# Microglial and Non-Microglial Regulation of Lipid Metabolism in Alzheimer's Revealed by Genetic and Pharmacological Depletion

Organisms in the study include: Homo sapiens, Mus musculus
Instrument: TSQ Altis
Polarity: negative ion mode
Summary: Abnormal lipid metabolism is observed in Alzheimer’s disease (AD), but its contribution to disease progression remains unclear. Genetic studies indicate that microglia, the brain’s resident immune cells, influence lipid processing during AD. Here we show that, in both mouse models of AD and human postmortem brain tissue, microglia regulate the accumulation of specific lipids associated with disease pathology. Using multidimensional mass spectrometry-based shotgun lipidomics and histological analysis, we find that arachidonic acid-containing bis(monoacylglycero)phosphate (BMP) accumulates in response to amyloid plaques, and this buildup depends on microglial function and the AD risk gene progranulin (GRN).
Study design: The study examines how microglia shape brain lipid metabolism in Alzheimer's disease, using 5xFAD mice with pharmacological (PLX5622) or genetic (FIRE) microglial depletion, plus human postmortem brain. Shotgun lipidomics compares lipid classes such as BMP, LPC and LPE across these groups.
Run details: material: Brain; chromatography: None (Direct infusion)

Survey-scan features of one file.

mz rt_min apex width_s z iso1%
682.6 0.28 5.9e4 8 - -
712.8 0.28 5.9e4 9 - -
666.7 0.28 5.6e4 20 - -
800.1 0.28 5.4e4 13 - -
661.9 0.28 5.4e4 3 - -
695.6 0.28 5.3e4 10 - -
757.8 0.28 5.1e4 10 - -
643.0 0.28 5.1e4 10 - -
719.9 0.28 4.9e4 6 - -
960.3 0.28 4.2e4 17 - -
869.2 0.28 3.6e4 11 - -
981.0 0.28 3.2e4 9 - -
917.8 0.28 2.6e4 11 - -
808.3 0.29 9.7e4 6 - -
782.2 0.29 8.7e4 10 - -
785.6 0.29 8.3e4 21 - -
711.8 0.29 7.4e4 14 - -
843.5 0.29 7.0e4 23 - -
698.4 0.29 6.9e4 14 - -
705.2 0.29 6.2e4 14 - -
655.9 0.29 5.8e4 8 - -
867.6 0.29 5.8e4 11 - -
664.6 0.29 5.6e4 10 - -
696.4 0.29 5.5e4 6 - -
707.4 0.29 5.2e4 7 - -
624.2 0.29 4.6e4 13 - -
899.2 0.29 4.1e4 22 1 90
965.7 0.29 3.5e4 6 - -
876.2 0.29 3.3e4 6 - -
996.0 0.29 3.3e4 10 - -
842.1 0.31 9.7e4 8 - -
830.6 0.31 7.5e4 10 - -
755.7 0.31 6.8e4 5 - -
628.1 0.31 6.0e4 6 - -
640.0 0.31 5.1e4 9 - -
712.3 0.31 5.0e4 15 - -
714.0 0.31 4.8e4 12 - -
873.5 0.31 4.8e4 6 - -
955.4 0.31 4.1e4 10 1 56
935.8 0.31 3.9e4 5 - -
960.9 0.31 3.6e4 14 - -
994.4 0.31 3.3e4 30 - -
862.6 0.32 1.4e5 9 - -
783.6 0.32 1.2e5 13 - -
824.5 0.32 9.2e4 14 - -
820.8 0.32 8.3e4 7 - -
717.6 0.32 7.2e4 6 - -
861.6 0.32 6.5e4 11 - -
669.4 0.32 6.5e4 10 - -
771.0 0.32 6.5e4 11 - -
625.6 0.32 6.1e4 8 - -
677.8 0.32 5.9e4 10 - -
676.9 0.32 5.9e4 28 - -
737.0 0.32 5.8e4 14 - -
853.4 0.32 5.6e4 12 - -
645.3 0.32 5.3e4 18 - -
607.3 0.32 5.1e4 6 - -
827.6 0.32 4.9e4 18 - -
644.1 0.32 4.9e4 12 - -
971.7 0.32 4.0e4 18 - -
919.4 0.32 3.6e4 9 - -
957.6 0.32 3.3e4 16 - -
888.6 0.33 1.2e5 29 - -
735.2 0.33 6.9e4 15 1 73
781.3 0.33 6.6e4 13 - -
620.3 0.33 6.5e4 32 1 55
928.5 0.33 5.9e4 13 - -
624.6 0.33 5.6e4 6 - -
605.9 0.33 5.5e4 22 - -
606.3 0.33 5.3e4 4 - -
891.5 0.33 4.9e4 18 - -
695.1 0.33 4.8e4 6 - -
951.4 0.33 4.6e4 12 - -
613.6 0.33 4.5e4 11 - -
904.9 0.33 4.3e4 9 - -
692.5 0.33 4.1e4 20 - -
940.9 0.33 3.7e4 11 - -
947.8 0.33 3.4e4 14 - -
990.5 0.33 3.1e4 18 - -
814.5 0.35 9.4e4 19 - -
616.9 0.35 7.1e4 15 - -
683.4 0.35 7.1e4 22 - -
676.2 0.35 6.5e4 13 - -
634.0 0.35 6.5e4 16 - -
652.9 0.35 6.4e4 13 - -
614.9 0.35 6.1e4 18 - -
638.1 0.35 5.7e4 14 - -
714.8 0.35 5.2e4 18 - -
668.3 0.35 5.0e4 4 - -
924.7 0.35 4.5e4 9 - -
946.2 0.35 4.4e4 11 - -
927.6 0.35 4.3e4 10 - -
826.5 0.36 7.4e4 16 - -
618.4 0.36 7.1e4 7 - -
725.1 0.36 6.8e4 7 - -
622.9 0.36 6.5e4 17 - -
665.1 0.36 6.2e4 18 - -
904.5 0.36 6.1e4 18 - -
648.8 0.36 5.3e4 4 - -
968.0 0.36 4.4e4 6 - -
